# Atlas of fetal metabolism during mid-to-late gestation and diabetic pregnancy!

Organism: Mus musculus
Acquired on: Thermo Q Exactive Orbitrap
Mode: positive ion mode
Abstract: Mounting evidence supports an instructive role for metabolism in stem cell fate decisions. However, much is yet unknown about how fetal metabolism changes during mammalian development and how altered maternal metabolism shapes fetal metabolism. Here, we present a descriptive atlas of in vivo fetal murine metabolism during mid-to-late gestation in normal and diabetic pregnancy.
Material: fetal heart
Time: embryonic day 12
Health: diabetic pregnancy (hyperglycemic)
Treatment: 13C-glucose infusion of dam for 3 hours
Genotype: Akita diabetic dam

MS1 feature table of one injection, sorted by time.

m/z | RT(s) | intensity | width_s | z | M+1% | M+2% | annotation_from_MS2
187.1443 | 120 | 2.5e6 | 23 | - | - | - |
481.4171 | 120 | 1.3e6 | 12 | 1 | 27 | - |
301.1282 | 120 | 1.1e6 | 20 | - | - | - |
247.1666 | 120 | 1.0e6 | 14 | - | - | - |
206.1389 | 120 | 6.5e5 | 26 | - | - | - |
260.1858 | 120 | 6.0e5 | 20 | - | - | - |
114.0917 | 123 | 1.9e6 | 23 | 1 | 8 | - |
217.1720 | 123 | 1.1e6 | 23 | - | - | - |
304.2609 | 123 | 8.0e5 | 50 | - | - | - |
192.2288 | 123 | 4.5e5 | 17 | - | - | - |
395.3633 | 123 | 4.5e5 | 12 | - | - | - |
192.1280 | 126 | 5.1e5 | 20 | - | - | - |
198.0528 | 129 | 8.4e6 | 24 | 1 | 5 | - | C5H13NO5P+
171.1129 | 129 | 1.5e6 | 237 | - | - | - | C8H15N2O2+
462.2979 | 129 | 8.3e5 | 18 | 1 | 25 | - |
151.0966 | 129 | 7.1e5 | 30 | - | - | - |
327.3369 | 129 | 6.6e5 | 71 | - | - | - |
168.1232 | 129 | 4.7e5 | 33 | - | - | - |
146.1177 | 129 | 3.3e5 | 33 | - | - | - | C7H16NO2+
181.0262 | 132 | 5.1e6 | 24 | 1 | 5 | - |
222.0527 | 132 | 4.0e5 | 24 | - | - | - |
173.1286 | 132 | 3.8e5 | 33 | - | - | - |
208.1545 | 138 | 2.2e6 | 46 | 1 | 10 | - |
272.2950 | 138 | 5.9e5 | 49 | 1 | 19 | - |
298.0969 | 138 | 5.1e5 | 40 | 1 | 21 | - |
175.0867 | 138 | 3.0e5 | 24 | - | - | - |
218.1752 | 141 | 5.8e5 | 40 | 1 | 10 | - |
332.3312 | 141 | 3.3e5 | 42 | - | - | - |
223.1177 | 147 | 5.4e5 | 46 | 1 | 11 | - |
190.1075 | 147 | 2.9e5 | 238 | - | - | - | C8H16NO4+
202.1803 | 150 | 1.1e7 | 37 | 1 | 12 | 1 | 4-Hydroxy-1-(2-hydroxyethyl)-2,2,6,6-tetramethylpiperidine, C11H23NO2 [M+H]+
244.2637 | 150 | 1.8e6 | 52 | 1 | 19 | - | C15H34NO+
240.1442 | 150 | 3.7e5 | 46 | - | - | - |
123.0556 | 153 | 2.1e6 | 28 | 1 | 7 | - | C6H6N2O [M+H]+
153.0660 | 159 | 3.9e5 | 34 | - | - | - |
130.0865 | 159 | 3.1e5 | 37 | - | - | - | C6H12NO2+
188.1283 | 166 | 2.6e6 | 58 | 1 | 9 | - |
246.1701 | 166 | 5.1e5 | 58 | 1 | 13 | - |
282.2947 | 175 | 3.3e5 | 19 | - | - | - |
176.0919 | 178 | 7.3e5 | 34 | 1 | 9 | - |
232.1545 | 181 | 2.3e6 | 53 | 1 | 14 | 6 | C11H22NO4+
381.2976 | 181 | 3.9e5 | 76 | - | - | - |
134.0813 | 190 | 9.3e5 | 34 | 1 | 5 | - |
268.1041 | 203 | 1.2e6 | 41 | 1 | 13 | 3 | C10H14N5O4+
242.1000 | 212 | 1.1e6 | 48 | 1 | 9 | - |
239.1390 | 212 | 3.7e5 | 217 | - | - | - | C12H19N2O3+
220.1180 | 215 | 1.2e7 | 48 | 1 | 10 | 1 | pantothenic acid, C9H17NO5 [M+H]+
200.0919 | 215 | 3.9e5 | 54 | 1 | 10 | - |
136.0619 | 222 | 1.8e6 | 36 | 1 | 6 | - |
258.1700 | 225 | 1.1e6 | 19 | 1 | 14 | - |
218.1389 | 225 | 8.5e5 | 48 | 1 | 21 | - |
144.0657 | 225 | 4.7e5 | 48 | 1 | 11 | 9 |
210.1338 | 229 | 3.0e6 | 39 | 1 | 8 | 2 |
215.1392 | 229 | 3.5e5 | 23 | 1 | 11 | - |
114.0666 | 232 | 1.3e6 | 36 | 1 | 5 | - | C4H8N3O+
132.0657 | 235 | 3.9e5 | 52 | - | - | - | C5H10NO3+
164.0920 | 235 | 3.3e5 | 35 | 1 | 6 | 31 |
158.1177 | 238 | 8.3e5 | 42 | 1 | 9 | - |
229.1548 | 238 | 3.2e5 | 45 | 1 | 13 | - |
162.0762 | 241 | 3.3e5 | 93 | - | - | - |
166.0864 | 245 | 1.6e7 | 29 | - | - | - | C9H12NO2+
167.0909 | 245 | 3.6e6 | 35 | 1 | 3 | 1 |
120.0811 | 245 | 1.9e6 | 29 | 1 | 8 | - | C8H10N+
184.1182 | 245 | 1.4e6 | 35 | 1 | 6 | 2 | C6H18NO5+
241.1547 | 245 | 8.1e5 | 121 | 1 | 13 | - | C12H21N2O3+
180.0326 | 245 | 4.5e5 | 35 | 1 | 6 | 5 |
332.1703 | 245 | 3.2e5 | 22 | 1 | 12 | - |
189.0735 | 248 | 1.2e6 | 35 | 1 | 6 | - |
137.0810 | 254 | 6.0e6 | 25 | 1 | 6 | 1 | C5H13O4+
154.1075 | 254 | 1.9e6 | 25 | 1 | 5 | - |
137.0460 | 254 | 1.3e6 | 10 | - | - | - |
88.0763 | 254 | 1.1e6 | 19 | 1 | 4 | - |
119.0706 | 254 | 5.4e5 | 25 | 1 | 5 | - |
137.0459 | 264 | 2.3e6 | 29 | 1 | 7 | - |
298.1859 | 264 | 3.2e5 | 22 | 1 | 11 | - |
144.1020 | 267 | 1.9e6 | 35 | 1 | 8 | - |
234.0771 | 267 | 8.7e5 | 161 | 1 | 8 | - |
262.1649 | 267 | 3.9e5 | 41 | 1 | 12 | - |
362.0859 | 267 | 3.8e5 | 38 | 1 | 14 | - |
268.1404 | 270 | 5.3e5 | 32 | 1 | 16 | - |
228.0979 | 270 | 2.9e5 | 35 | 1 | 14 | - |
209.0921 | 273 | 1.1e6 | 29 | 1 | 10 | - | Kynurenine, C10H12N2O3 [M+H]+
204.0919 | 276 | 5.4e5 | 35 | 1 | 11 | 8 |
204.1331 | 276 | 4.9e5 | 35 | - | - | - |
204.1311 | 276 | 3.8e5 | 35 | - | - | - |
204.1579 | 276 | 3.3e5 | 16 | - | - | - |
204.1231 | 280 | 7.0e7 | 35 | 1 | 11 | 8 | C9H18NO4+
121.0723 | 280 | 1.8e6 | 22 | 1 | 6 | - |
132.1021 | 283 | 2.2e7 | 41 | 1 | 7 | - | C6H14NO2+
86.0971 | 283 | 8.3e5 | 35 | 1 | 6 | - |
204.1131 | 283 | 5.6e5 | 32 | 1 | 8 | - |
204.1152 | 283 | 4.6e5 | 32 | 1 | 10 | - |
204.1548 | 283 | 4.4e5 | 41 | 1 | 10 | - |
79.0219 | 283 | 4.2e5 | 38 | - | - | - |
118.0815 | 283 | 3.3e5 | 22 | - | - | - |
343.1896 | 283 | 3.1e5 | 50 | 1 | 15 | - |
118.0722 | 286 | 5.6e5 | 12 | - | - | - |
204.1523 | 286 | 3.4e5 | 19 | 1 | 13 | - |
118.0997 | 289 | 6.3e5 | 13 | 1 | 5 | - |
118.0723 | 289 | 5.9e5 | 41 | 1 | 7 | - |
118.0829 | 289 | 4.6e5 | 32 | 1 | 3 | 4 |
204.0892 | 289 | 4.0e5 | 16 | - | - | - |
118.0866 | 292 | 6.2e7 | 32 | 1 | 0 | - |
119.0899 | 292 | 3.4e6 | 32 | 1 | 2 | - |
248.1493 | 295 | 6.2e6 | 32 | 1 | 12 | 3 | CAR 4:0;O, C11H21NO5 [M+H]+
118.0734 | 295 | 5.9e5 | 25 | 1 | 7 | - |
118.0910 | 295 | 4.5e5 | 32 | 1 | 9 | 61 |
118.0901 | 295 | 3.4e5 | 28 | 1 | 12 | 82 |
133.0319 | 299 | 1.0e6 | 16 | 1 | 7 | 4 |
150.0584 | 302 | 1.4e7 | 28 | 1 | 6 | 5 | Methionine, C5H11NO2S [M+H]+
118.1021 | 302 | 4.5e5 | 22 | 1 | 5 | - |
189.0871 | 302 | 2.9e5 | 28 | - | - | - |
134.1177 | 305 | 4.6e6 | 28 | 1 | 6 | - | Diisopropanolamine, C6H15NO2 [M+H]+
205.0973 | 311 | 3.6e6 | 25 | 1 | 13 | - | C11H13N2O2+
188.0708 | 311 | 1.3e6 | 28 | - | - | - |
148.0605 | 311 | 5.7e5 | 28 | 1 | 6 | - |
138.0551 | 314 | 9.9e5 | 32 | 1 | 8 | - | C7H8NO2+
132.0658 | 317 | 2.9e5 | 28 | - | - | - |
315.1583 | 317 | 2.8e5 | 85 | 1 | 11 | 6 |
350.1033 | 321 | 1.1e6 | 16 | 1 | 13 | 4 |
405.1422 | 321 | 1.0e6 | 16 | 1 | 17 | - |
223.0342 | 324 | 1.6e6 | 31 | 1 | 6 | - |
332.1468 | 324 | 9.7e5 | 19 | 1 | 11 | 2 |
244.0929 | 324 | 9.3e5 | 28 | 1 | 11 | 3 |
434.1220 | 324 | 7.4e5 | 31 | 1 | 13 | - |
139.0503 | 324 | 5.5e5 | 25 | 1 | 8 | - |
112.0510 | 324 | 3.1e5 | 31 | 1 | 6 | - |
157.0609 | 324 | 2.9e5 | 25 | - | - | - |
201.0524 | 327 | 1.8e7 | 22 | 1 | 6 | 1 |
401.0973 | 327 | 3.4e6 | 19 | 1 | 12 | 3 | C10H27O12P2+
423.0791 | 327 | 2.3e6 | 25 | 1 | 12 | 3 |
304.1156 | 327 | 1.7e6 | 22 | 1 | 9 | 2 |
166.1075 | 327 | 1.3e6 | 22 | 1 | 7 | - |
218.0789 | 327 | 9.0e5 | 25 | 1 | 5 | - |
444.1378 | 327 | 4.2e5 | 22 | 1 | 17 | - |
371.1577 | 327 | 3.1e5 | 25 | 1 | 15 | - |
148.0969 | 330 | 7.1e5 | 25 | 1 | 6 | - |
212.0951 | 333 | 2.4e7 | 47 | 1 | 7 | 5 | C7H18NO4S+
318.1312 | 333 | 9.4e6 | 19 | 1 | 11 | 2 |
104.0711 | 333 | 1.5e6 | 248 | - | - | - |
194.0847 | 333 | 3.9e5 | 332 | 1 | 8 | - |
330.1311 | 336 | 6.5e5 | 19 | 1 | 13 | - |
329.1739 | 336 | 5.0e5 | 19 | 1 | 14 | - |
130.0864 | 339 | 1.6e6 | 22 | 1 | 8 | - | C6H12NO2+
72.0815 | 339 | 6.0e5 | 19 | 1 | 4 | - |
378.1327 | 342 | 7.0e5 | 28 | 1 | 15 | 4 |
152.0568 | 342 | 3.3e5 | 25 | 1 | 9 | - |
316.1155 | 345 | 1.9e6 | 16 | 1 | 11 | - |
194.1024 | 349 | 2.9e5 | 25 | - | - | - |
117.0741 | 352 | 1.0e7 | 23 | 1 | 16 | 2 |
116.0373 | 352 | 6.8e5 | 13 | 1 | 7 | - |
116.1048 | 352 | 4.6e5 | 29 | 1 | 15 | - |
327.1582 | 355 | 2.5e6 | 29 | 1 | 13 | 4 |
122.0807 | 355 | 1.6e6 | 19 | - | - | - |
116.0851 | 355 | 1.4e6 | 19 | 1 | 8 | 6 |
116.0579 | 355 | 1.4e6 | 19 | - | - | - |
116.0758 | 355 | 9.2e5 | 16 | - | - | - |
116.0380 | 355 | 6.9e5 | 26 | 1 | 6 | - |
116.0543 | 355 | 6.3e5 | 23 | - | - | - |
117.0678 | 355 | 5.6e5 | 13 | - | - | - |
116.0774 | 355 | 3.8e5 | 19 | - | - | - |
160.0968 | 355 | 3.5e5 | 26 | 1 | 7 | - | C7H14NO3+
116.0709 | 358 | 1.6e8 | 23 | 1 | 6 | 1 |
231.1339 | 358 | 3.1e6 | 19 | 1 | 12 | 3 | C10H19N2O4+
170.0924 | 358 | 1.9e6 | 32 | 1 | 8 | - | C7H12N3O2+
70.0659 | 358 | 8.7e5 | 23 | 1 | 7 | - |
116.0843 | 361 | 1.8e6 | 26 | 1 | 6 | 5 |
116.0665 | 361 | 1.3e6 | 23 | 1 | 4 | - |
116.0751 | 361 | 9.1e5 | 29 | 1 | 15 | 79 |
116.0739 | 361 | 8.0e5 | 16 | - | - | - |
138.0525 | 361 | 6.0e5 | 19 | - | - | - |
116.0878 | 361 | 5.5e5 | 19 | - | - | - |
229.1547 | 365 | 2.9e5 | 26 | 1 | 15 | - |
182.0813 | 368 | 3.2e6 | 29 | 1 | 9 | - | Tyrosine, C9H11NO3 [M+H]+
146.0812 | 368 | 5.6e5 | 26 | - | - | - | C6H12NO3+
116.1034 | 368 | 5.5e5 | 16 | - | - | - |
133.0609 | 368 | 4.4e5 | 26 | - | - | - |
122.0768 | 368 | 3.4e5 | 20 | - | - | - |
251.1408 | 368 | 2.9e5 | 16 | 1 | 12 | - |
79.0219 | 371 | 4.9e5 | 48 | - | - | - |
122.0958 | 371 | 4.6e5 | 16 | - | - | - |
162.0590 | 371 | 3.6e5 | 16 | - | - | - |
162.1667 | 371 | 3.6e5 | 20 | - | - | - |
122.0860 | 371 | 3.4e5 | 26 | - | - | - |
122.0657 | 371 | 3.4e5 | 13 | - | - | - |
143.0816 | 371 | 3.2e5 | 26 | - | - | - |
333.1688 | 374 | 4.1e6 | 29 | 1 | 12 | 4 |
162.1051 | 374 | 1.1e6 | 19 | - | - | - |
160.1550 | 374 | 4.2e5 | 13 | 1 | 9 | 11 |
162.0928 | 374 | 2.8e5 | 22 | - | - | - |
162.1125 | 377 | 1.5e8 | 22 | 1 | 8 | 1 | C7H16NO3+
160.1334 | 377 | 5.5e7 | 22 | 1 | 9 | 2 |
163.1097 | 377 | 5.8e5 | 22 | - | - | - |
122.0670 | 377 | 3.6e5 | 16 | - | - | - |
146.1177 | 381 | 2.8e6 | 26 | 1 | 9 | - | C7H16NO2+
123.0847 | 381 | 1.7e6 | 29 | - | - | - |
162.1216 | 381 | 3.6e5 | 26 | 1 | 21 | 74 |
160.1128 | 381 | 3.1e5 | 26 | 1 | 14 | - |
122.0972 | 381 | 3.0e5 | 29 | - | - | - |
162.0987 | 381 | 2.9e5 | 13 | - | - | - |
